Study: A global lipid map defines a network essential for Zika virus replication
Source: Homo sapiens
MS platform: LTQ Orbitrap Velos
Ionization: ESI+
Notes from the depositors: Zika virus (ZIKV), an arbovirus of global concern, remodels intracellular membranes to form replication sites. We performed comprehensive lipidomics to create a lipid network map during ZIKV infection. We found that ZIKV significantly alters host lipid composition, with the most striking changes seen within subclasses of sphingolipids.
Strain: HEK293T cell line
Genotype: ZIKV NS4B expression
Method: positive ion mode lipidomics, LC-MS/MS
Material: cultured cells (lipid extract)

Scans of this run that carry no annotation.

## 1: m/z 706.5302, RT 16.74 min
data = {125.000: 2.8, 184.074: 100.0, 185.078: 28.0, 186.078: 12.2}

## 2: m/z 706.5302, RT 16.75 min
data = {184.030: 100.0, 185.040: 29.7, 186.059: 14.3}

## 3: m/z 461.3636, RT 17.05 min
data = {83.028: 3.4, 85.056: 28.6, 99.032: 30.7, 113.054: 10.3, 141.060: 60.3, 148.964: 8.2, 155.104: 47.8, 289.065: 100.0, 303.154: 69.0, 303.756: 2.4, 307.166: 25.4, 321.190: 22.5, 443.462: 4.5, 444.442: 2.4}

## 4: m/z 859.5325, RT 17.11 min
data = {202.966: 1.3, 265.015: 2.8, 282.958: 100.0, 283.737: 3.2, 577.542: 37.3, 578.143: 2.2, 595.350: 1.0, 599.556: 34.2, 603.304: 2.1, 617.579: 5.6}

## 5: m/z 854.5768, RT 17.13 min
data = {184.034: 24.2, 287.062: 17.2, 291.292: 7.1, 577.695: 6.0, 727.519: 5.3, 767.564: 20.5, 768.754: 5.3, 793.755: 8.0, 795.591: 16.2, 796.640: 18.9, 835.770: 10.8, 836.954: 37.4, 837.701: 100.0, 838.675: 8.4}

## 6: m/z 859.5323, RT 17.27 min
data = {264.977: 2.7, 283.034: 100.0, 577.586: 36.3, 578.363: 1.4, 595.391: 1.3, 599.570: 37.2, 600.504: 1.2, 603.416: 1.3, 617.577: 5.5, 674.630: 2.5, 772.636: 1.2}

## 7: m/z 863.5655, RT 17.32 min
data = {283.063: 10.2, 581.323: 23.2, 599.434: 8.0, 601.593: 4.2, 603.583: 21.8, 634.262: 3.2, 677.737: 8.1, 678.617: 100.0, 803.537: 11.2, 805.697: 3.3, 827.463: 6.5, 828.522: 6.5, 843.679: 3.2, 845.751: 17.2}

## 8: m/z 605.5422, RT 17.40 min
data = {135.008: 9.3, 149.100: 8.8, 151.071: 6.3, 247.211: 19.1, 248.210: 24.4, 265.260: 98.0, 266.247: 100.0, 267.226: 24.9, 321.284: 19.2, 322.284: 26.9, 323.256: 8.0, 530.572: 22.0, 531.548: 16.7, 548.570: 6.1}

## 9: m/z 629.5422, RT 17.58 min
data = {203.145: 3.3, 204.136: 2.5, 205.128: 1.1, 265.203: 1.2, 269.270: 4.6, 270.231: 5.7, 271.277: 1.7, 287.327: 1.2, 341.344: 59.1, 342.327: 100.0, 343.327: 49.8, 344.300: 2.5, 396.415: 2.2, 397.413: 1.4}

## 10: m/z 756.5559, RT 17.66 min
data = {184.062: 100.0, 494.465: 1.1, 536.623: 1.1, 680.617: 11.7, 698.511: 10.0}

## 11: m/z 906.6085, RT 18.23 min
data = {327.825: 29.4, 345.088: 32.2, 622.312: 47.3, 651.777: 28.9, 704.881: 26.9, 761.421: 27.3, 819.630: 100.0, 821.697: 26.9, 847.544: 31.4, 848.508: 41.9, 863.252: 72.3, 870.599: 90.4, 888.803: 52.9, 889.575: 25.9}

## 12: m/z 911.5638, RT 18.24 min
data = {264.951: 1.9, 282.956: 61.4, 283.714: 2.0, 443.327: 1.2, 627.326: 1.8, 629.565: 29.3, 630.379: 1.0, 651.569: 100.0, 652.503: 1.9, 669.566: 5.8}

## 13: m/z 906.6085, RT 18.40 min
data = {315.331: 20.0, 339.400: 40.0, 399.456: 17.5, 622.293: 53.9, 638.676: 29.9, 641.411: 19.9, 664.690: 39.4, 806.545: 17.6, 819.794: 100.0, 821.808: 33.4, 846.479: 33.7, 863.290: 18.4, 888.935: 29.2, 889.902: 48.8}

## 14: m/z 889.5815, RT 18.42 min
data = {341.376: 5.5, 345.329: 11.9, 583.432: 6.7, 605.462: 8.0, 606.381: 5.5, 607.367: 4.6, 629.605: 100.0, 630.576: 8.6, 745.653: 6.6, 804.590: 8.4, 831.270: 7.6, 870.835: 5.3, 871.703: 15.6, 889.594: 17.6}

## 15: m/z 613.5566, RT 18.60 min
data = {157.119: 10.0, 171.141: 13.2, 185.086: 7.4, 203.173: 31.3, 213.118: 7.4, 253.246: 7.1, 269.191: 100.0, 271.269: 12.3, 287.243: 21.2, 291.261: 9.4, 309.299: 18.0, 327.262: 8.1, 343.316: 8.5, 381.404: 18.1}

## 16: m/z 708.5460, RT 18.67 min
data = {125.000: 3.5, 184.074: 100.0, 185.078: 27.5, 186.078: 12.4}

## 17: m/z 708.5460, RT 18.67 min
data = {184.068: 100.0, 185.032: 29.4, 185.996: 14.6}

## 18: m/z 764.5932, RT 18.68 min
data = {184.036: 4.0, 478.460: 1.2, 578.689: 1.9, 579.628: 10.5, 584.736: 2.4, 623.568: 100.0, 624.353: 4.6, 705.781: 2.0, 706.653: 45.6, 746.652: 4.9}

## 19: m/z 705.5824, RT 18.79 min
data = {125.000: 1.8, 184.074: 100.0, 185.078: 26.8, 186.078: 11.0}

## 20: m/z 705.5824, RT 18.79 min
data = {184.076: 100.0, 185.055: 28.3, 186.032: 17.4, 687.690: 12.3}

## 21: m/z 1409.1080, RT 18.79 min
data = {685.549: 2.2, 703.617: 71.9, 704.630: 6.3, 705.669: 8.1, 706.602: 75.9, 707.431: 3.9, 717.723: 3.9, 720.575: 9.7, 886.796: 2.0, 887.712: 3.4, 888.750: 8.5, 889.663: 100.0, 890.473: 4.6, 1350.191: 1.4}

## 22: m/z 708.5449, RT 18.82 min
data = {125.000: 2.8, 184.074: 100.0, 185.078: 26.7, 186.078: 12.1}

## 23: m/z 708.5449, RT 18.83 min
data = {184.029: 100.0, 185.001: 32.3, 186.023: 16.3}

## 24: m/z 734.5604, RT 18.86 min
data = {184.037: 100.0, 185.049: 28.8, 185.998: 10.9}

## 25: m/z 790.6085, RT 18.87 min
data = {184.026: 18.2, 262.239: 1.6, 524.493: 1.7, 591.613: 8.2, 603.649: 3.8, 604.633: 3.5, 605.621: 37.5, 610.593: 5.6, 628.742: 2.6, 649.583: 33.0, 732.619: 100.0, 733.536: 1.5}

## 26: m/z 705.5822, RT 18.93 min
data = {125.000: 1.5, 184.074: 100.0, 185.077: 27.1, 186.078: 12.0}

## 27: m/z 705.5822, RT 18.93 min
data = {184.075: 100.0, 185.060: 35.4, 186.024: 14.5, 687.628: 16.0}

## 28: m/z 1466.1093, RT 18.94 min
data = {732.595: 57.3, 733.625: 100.0, 734.615: 52.8, 746.621: 8.2, 747.603: 15.3, 748.626: 7.9, 818.685: 1.3, 915.575: 2.2, 916.629: 5.6, 917.722: 3.6, 1407.086: 4.8}

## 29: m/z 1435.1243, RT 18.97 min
data = {685.750: 1.4, 702.662: 3.8, 703.604: 50.8, 717.723: 3.3, 732.580: 72.1, 733.518: 3.4, 746.660: 8.0, 817.803: 1.4, 835.689: 1.4, 886.668: 2.2, 914.152: 1.8, 915.624: 100.0, 916.414: 3.2, 1376.153: 1.7}

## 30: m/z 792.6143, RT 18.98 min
data = {184.076: 40.8, 185.035: 5.4, 186.146: 1.7, 593.692: 3.7, 606.599: 2.0, 607.661: 8.9, 609.635: 2.6, 651.716: 5.5, 732.710: 3.7, 733.654: 37.5, 734.654: 100.0, 735.418: 2.7, 754.693: 9.5, 755.696: 2.9}

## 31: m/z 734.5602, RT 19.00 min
data = {184.026: 100.0, 185.032: 29.0, 186.053: 12.5}

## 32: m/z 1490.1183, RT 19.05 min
data = {732.594: 91.1, 733.484: 1.7, 746.626: 12.6, 758.577: 100.0, 759.542: 2.4, 772.594: 14.2, 817.789: 1.2, 843.719: 1.1, 914.969: 1.3, 915.702: 4.5, 941.661: 5.6, 1431.233: 6.3}

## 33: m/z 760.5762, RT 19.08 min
data = {125.000: 3.8, 184.074: 100.0, 185.078: 24.1, 186.078: 10.2}

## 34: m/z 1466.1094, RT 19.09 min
data = {732.639: 59.4, 733.623: 100.0, 734.606: 55.9, 746.581: 10.1, 747.599: 15.7, 748.632: 7.2, 818.741: 1.7, 857.610: 1.0, 915.694: 1.9, 916.718: 4.4, 917.707: 4.2, 1406.634: 1.8, 1407.289: 5.1}

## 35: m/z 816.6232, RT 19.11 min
data = {126.171: 6.0, 133.072: 5.4, 184.074: 100.0, 249.171: 6.9, 273.955: 6.3, 459.311: 5.0, 518.808: 5.7, 589.138: 4.7, 604.538: 5.6, 631.559: 15.5, 725.183: 6.0}

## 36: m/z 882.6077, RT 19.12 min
data = {393.307: 7.7, 480.317: 15.0, 506.422: 9.7, 600.319: 61.1, 601.492: 8.1, 628.432: 13.3, 697.648: 12.8, 754.717: 9.5, 760.828: 11.6, 822.657: 100.0, 823.561: 15.6, 836.447: 11.1, 846.622: 7.7, 863.806: 9.2}

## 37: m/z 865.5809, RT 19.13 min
data = {190.135: 6.7, 583.453: 5.1, 605.663: 15.0, 656.404: 6.5, 680.624: 100.0, 733.106: 7.9, 733.830: 10.8, 734.649: 43.4, 764.558: 6.9, 780.738: 8.2, 783.805: 10.6, 805.888: 7.7, 837.658: 5.7, 848.432: 8.5}

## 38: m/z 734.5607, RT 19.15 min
data = {184.035: 100.0, 185.020: 26.8, 186.019: 10.8, 350.167: 3.2, 385.323: 1.7, 482.501: 1.5}

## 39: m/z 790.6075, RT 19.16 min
data = {184.010: 9.6, 478.484: 1.3, 591.645: 7.7, 604.560: 3.4, 605.608: 33.7, 649.551: 100.0, 650.682: 2.0, 662.609: 1.2, 731.649: 7.3, 732.594: 91.1, 733.468: 1.9}

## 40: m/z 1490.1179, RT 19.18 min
data = {731.335: 1.1, 732.588: 92.1, 733.583: 1.5, 746.694: 14.1, 758.616: 100.0, 759.657: 1.3, 772.625: 15.3, 915.644: 6.2, 941.717: 6.6, 1431.165: 5.9}

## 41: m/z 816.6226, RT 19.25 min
data = {166.886: 6.2, 184.074: 100.0, 265.121: 6.1, 382.051: 6.1, 416.136: 6.2, 434.091: 6.1, 473.084: 6.2, 502.289: 5.7, 554.339: 6.8, 631.559: 16.9, 643.153: 5.4, 658.706: 6.5, 693.917: 5.5, 725.179: 6.2}

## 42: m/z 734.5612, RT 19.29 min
data = {184.050: 100.0, 185.044: 27.4, 186.045: 10.5, 482.456: 1.1}

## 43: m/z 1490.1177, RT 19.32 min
data = {731.562: 1.9, 732.606: 87.6, 733.302: 3.0, 746.586: 13.2, 758.603: 100.0, 759.524: 1.8, 772.642: 14.2, 843.826: 1.1, 915.620: 4.1, 941.768: 4.9, 1431.193: 6.5}

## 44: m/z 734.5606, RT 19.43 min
data = {184.073: 100.0, 185.096: 28.8, 186.026: 11.2}

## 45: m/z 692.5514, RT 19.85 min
data = {125.000: 2.6, 184.074: 100.0, 185.078: 25.6, 186.078: 11.5, 692.559: 3.3}

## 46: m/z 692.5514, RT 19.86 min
data = {184.041: 100.0, 185.020: 33.0, 186.020: 14.5, 450.401: 1.7, 451.374: 2.9, 452.323: 3.8, 481.501: 1.0, 482.406: 1.6, 549.519: 2.1, 550.593: 2.0, 551.553: 15.2}

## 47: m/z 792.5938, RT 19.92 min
data = {184.011: 100.0, 482.466: 1.1, 605.608: 1.6, 606.606: 2.8, 607.611: 11.0, 651.540: 76.6, 652.457: 2.5}

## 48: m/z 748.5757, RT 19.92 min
data = {125.000: 3.7, 184.074: 100.0, 185.077: 25.1, 186.078: 10.2, 748.573: 2.1}

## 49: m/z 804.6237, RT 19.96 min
data = {184.190: 1.2, 605.609: 100.0, 606.222: 6.1, 619.615: 18.5, 620.239: 1.2, 663.531: 2.0, 746.021: 3.8, 746.680: 64.5, 761.540: 4.3}

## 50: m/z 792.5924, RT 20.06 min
data = {184.030: 100.0, 184.851: 3.7, 482.348: 1.4, 605.624: 2.5, 606.735: 3.6, 607.621: 16.7, 651.593: 46.1, 652.595: 1.1}

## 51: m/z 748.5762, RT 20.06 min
data = {125.000: 3.0, 184.074: 100.0, 185.077: 26.1, 186.078: 10.4, 385.275: 1.9}

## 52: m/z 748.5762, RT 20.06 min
data = {184.017: 100.0, 185.031: 30.4, 186.033: 11.4, 266.261: 2.9, 364.264: 83.4, 365.009: 1.9, 385.283: 33.7, 624.406: 1.8, 730.557: 13.1}

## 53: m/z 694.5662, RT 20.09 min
data = {125.000: 2.8, 184.074: 100.0, 185.078: 28.6, 186.078: 12.0}

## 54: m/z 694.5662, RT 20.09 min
data = {184.035: 100.0, 185.019: 32.2, 185.993: 13.8, 484.392: 1.3}

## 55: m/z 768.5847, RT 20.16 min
data = {184.027: 100.0, 185.008: 21.3, 186.056: 6.6, 480.351: 1.3, 481.446: 2.6, 526.458: 3.1, 527.366: 7.7, 528.429: 4.3, 585.538: 6.0, 627.576: 4.5, 708.843: 1.8, 709.544: 29.3}

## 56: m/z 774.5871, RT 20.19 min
data = {184.044: 18.7, 185.124: 5.0, 186.024: 1.2, 292.288: 1.6, 385.298: 29.2, 390.264: 100.0, 391.047: 4.0, 508.299: 1.2, 633.653: 2.5, 756.549: 11.6}

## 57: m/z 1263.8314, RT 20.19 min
data = {613.677: 10.2, 640.514: 13.0, 794.570: 5.7, 808.770: 5.4, 931.030: 11.0, 956.839: 29.5, 970.751: 10.6, 972.651: 100.0, 1247.050: 31.5}

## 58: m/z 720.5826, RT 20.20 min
data = {104.107: 1.1, 125.000: 3.4, 184.074: 100.0, 185.077: 26.0, 186.078: 11.1}

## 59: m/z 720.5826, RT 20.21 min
data = {184.038: 100.0, 185.043: 28.8, 186.032: 12.2, 677.502: 2.5}

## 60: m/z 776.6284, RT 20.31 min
data = {292.331: 2.4, 385.371: 20.3, 386.278: 35.9, 387.295: 25.6, 390.272: 82.5, 391.261: 100.0, 392.238: 62.3, 393.080: 2.9, 577.561: 3.3, 591.612: 19.4, 635.627: 9.5, 718.490: 11.2, 733.644: 2.3, 758.536: 24.9}

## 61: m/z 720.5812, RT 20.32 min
data = {125.000: 2.9, 184.074: 100.0, 185.078: 27.4, 186.078: 11.2}

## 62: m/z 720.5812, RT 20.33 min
data = {184.030: 100.0, 185.006: 28.9, 186.019: 11.4}

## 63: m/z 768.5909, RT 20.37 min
data = {184.101: 100.0, 482.441: 1.3, 585.590: 2.0, 626.670: 1.7, 627.618: 11.2, 708.634: 6.9, 709.569: 11.1}

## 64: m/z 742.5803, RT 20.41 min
data = {184.071: 57.3, 480.390: 1.2, 502.382: 4.9, 601.547: 100.0, 602.382: 2.6, 681.580: 1.6, 682.572: 17.1, 683.548: 10.9}

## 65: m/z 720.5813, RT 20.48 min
data = {125.000: 2.7, 184.074: 100.0, 185.077: 26.5, 186.078: 11.4}

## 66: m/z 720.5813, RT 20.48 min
data = {184.041: 100.0, 185.030: 29.1, 186.020: 12.0}

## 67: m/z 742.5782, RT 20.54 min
data = {184.092: 87.3, 480.432: 2.3, 502.479: 7.1, 601.563: 100.0, 602.218: 4.2, 681.653: 1.9, 682.557: 19.5, 683.550: 15.6}

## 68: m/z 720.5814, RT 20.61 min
data = {125.000: 2.6, 184.074: 100.0, 185.077: 27.3, 186.078: 11.2}

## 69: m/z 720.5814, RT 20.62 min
data = {184.013: 100.0, 184.973: 30.9, 185.989: 12.4}

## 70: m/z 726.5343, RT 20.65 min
data = {266.318: 1.8, 267.303: 1.7, 270.318: 1.1, 361.330: 16.2, 362.337: 30.9, 363.336: 22.1, 364.317: 72.4, 365.307: 100.0, 366.285: 54.5, 367.293: 1.2, 585.643: 3.8, 708.552: 32.7}

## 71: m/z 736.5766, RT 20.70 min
data = {125.000: 3.0, 184.074: 100.0, 185.077: 26.2, 186.078: 10.8}

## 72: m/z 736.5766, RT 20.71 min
data = {184.063: 100.0, 185.043: 28.4, 186.059: 12.7, 497.433: 1.1, 498.354: 1.4}

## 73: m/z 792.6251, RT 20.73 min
data = {184.023: 11.3, 526.477: 1.2, 605.618: 2.9, 606.663: 6.5, 607.606: 30.3, 651.599: 90.1, 652.554: 1.5, 732.693: 1.3, 733.616: 35.0, 734.626: 100.0, 735.556: 2.0, 749.657: 2.0, 774.757: 2.1}

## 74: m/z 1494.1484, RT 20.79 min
data = {733.066: 1.1, 734.605: 87.3, 735.336: 3.1, 748.654: 13.7, 760.619: 100.0, 761.593: 2.4, 774.643: 14.0, 819.689: 1.1, 845.770: 1.5, 917.642: 5.3, 943.628: 6.2, 1435.163: 4.5}

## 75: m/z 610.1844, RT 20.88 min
data = {147.066: 2.9, 149.045: 14.6, 167.056: 2.3, 221.085: 30.6, 239.096: 11.1, 267.000: 7.3, 281.052: 17.3, 285.011: 26.6, 299.063: 16.4, 344.978: 4.6, 355.071: 100.0, 400.986: 13.7, 415.038: 10.2, 418.997: 5.0}

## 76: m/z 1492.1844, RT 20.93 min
data = {730.760: 9.4, 731.696: 66.0, 732.673: 69.6, 745.664: 6.1, 746.762: 6.8, 760.644: 91.9, 761.625: 87.7, 762.699: 9.8, 774.710: 7.9, 775.595: 9.3, 864.784: 4.2, 943.125: 11.8, 943.735: 71.9, 944.698: 100.0}

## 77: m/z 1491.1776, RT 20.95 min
data = {730.663: 37.1, 731.671: 78.5, 744.634: 5.1, 745.682: 6.6, 760.624: 100.0, 761.638: 30.2, 774.653: 13.6, 775.712: 5.2, 884.679: 1.7, 913.787: 2.2, 914.799: 2.5, 943.645: 97.1, 944.546: 6.3, 1432.137: 4.7}

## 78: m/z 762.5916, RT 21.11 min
data = {184.083: 100.0, 185.078: 27.9, 186.063: 10.3, 378.350: 17.8, 385.377: 7.0, 497.416: 1.3, 744.586: 3.5}

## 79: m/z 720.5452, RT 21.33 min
data = {184.028: 2.4, 577.628: 10.1, 578.737: 17.8, 579.580: 100.0, 580.258: 4.3}

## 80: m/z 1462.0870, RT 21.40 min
data = {577.631: 83.1, 578.611: 43.0, 603.725: 67.6, 604.747: 99.1, 606.098: 19.0, 718.720: 28.8, 719.781: 16.2, 744.632: 49.8, 745.696: 100.0, 746.568: 7.5, 781.537: 8.8, 788.885: 7.8, 916.800: 5.7, 1322.323: 8.6}

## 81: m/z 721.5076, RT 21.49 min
data = {184.036: 100.0, 185.056: 8.0, 575.703: 1.0, 578.699: 10.9, 579.559: 8.5, 580.610: 43.5, 581.374: 2.5, 703.918: 1.1}

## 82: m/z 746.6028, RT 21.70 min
data = {184.055: 100.0, 185.059: 17.9, 186.056: 5.3, 479.405: 1.1, 480.376: 1.6, 481.422: 1.3, 504.434: 2.5, 505.418: 4.6, 506.428: 2.6, 604.649: 1.7, 605.616: 10.0}

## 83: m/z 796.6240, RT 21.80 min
data = {184.018: 100.0, 185.001: 1.1, 591.635: 1.0, 613.563: 18.0, 654.603: 1.2, 655.606: 4.5, 736.699: 4.0, 737.585: 92.1, 738.544: 3.9}

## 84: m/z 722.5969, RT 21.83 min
data = {125.000: 3.0, 184.074: 100.0, 185.077: 26.8, 186.078: 12.0}

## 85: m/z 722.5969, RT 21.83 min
data = {183.991: 100.0, 185.020: 30.1, 186.008: 12.1, 483.464: 1.2}

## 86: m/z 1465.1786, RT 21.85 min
data = {720.637: 93.8, 721.650: 16.9, 722.660: 7.9, 734.645: 14.2, 744.652: 6.5, 745.662: 11.5, 746.662: 100.0, 747.666: 2.4, 759.678: 2.0, 760.663: 14.3, 903.697: 6.8, 928.787: 2.2, 929.798: 7.6, 1407.178: 7.0}

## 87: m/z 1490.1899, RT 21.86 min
data = {720.635: 43.4, 734.689: 4.1, 744.686: 69.2, 745.734: 12.0, 746.678: 100.0, 747.388: 6.5, 758.646: 12.3, 760.699: 12.1, 770.696: 27.7, 784.810: 5.8, 927.691: 7.9, 929.763: 4.1, 953.844: 3.5, 1431.215: 7.2}

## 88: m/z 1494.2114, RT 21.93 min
data = {720.596: 2.7, 721.803: 2.3, 746.055: 3.8, 746.701: 54.2, 747.683: 100.0, 748.632: 52.9, 760.687: 8.1, 761.659: 14.0, 762.684: 8.2, 773.646: 2.2, 929.741: 5.0, 930.722: 8.3, 931.680: 6.6, 1435.264: 6.7}

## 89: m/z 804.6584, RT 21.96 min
data = {184.062: 2.7, 386.239: 2.9, 390.378: 4.6, 418.374: 4.4, 419.406: 12.6, 420.421: 5.6, 605.539: 38.0, 619.605: 32.4, 663.598: 12.6, 745.577: 9.5, 746.647: 100.0, 761.677: 3.4, 762.593: 3.1, 786.605: 4.9}

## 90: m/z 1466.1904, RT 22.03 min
data = {720.599: 100.0, 721.389: 1.6, 733.954: 1.3, 734.748: 12.3, 745.653: 3.0, 746.653: 98.9, 747.589: 2.7, 760.656: 20.3, 805.631: 2.0, 831.828: 1.5, 844.730: 1.2, 903.652: 8.4, 929.636: 8.8, 1407.215: 6.9}

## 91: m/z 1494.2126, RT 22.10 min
data = {746.688: 58.6, 747.735: 100.0, 748.696: 56.4, 760.645: 10.1, 761.775: 17.0, 762.797: 11.4, 773.809: 1.4, 833.992: 1.1, 870.839: 1.3, 871.774: 2.1, 929.925: 4.3, 930.886: 5.6, 931.840: 5.6, 1435.361: 5.9}
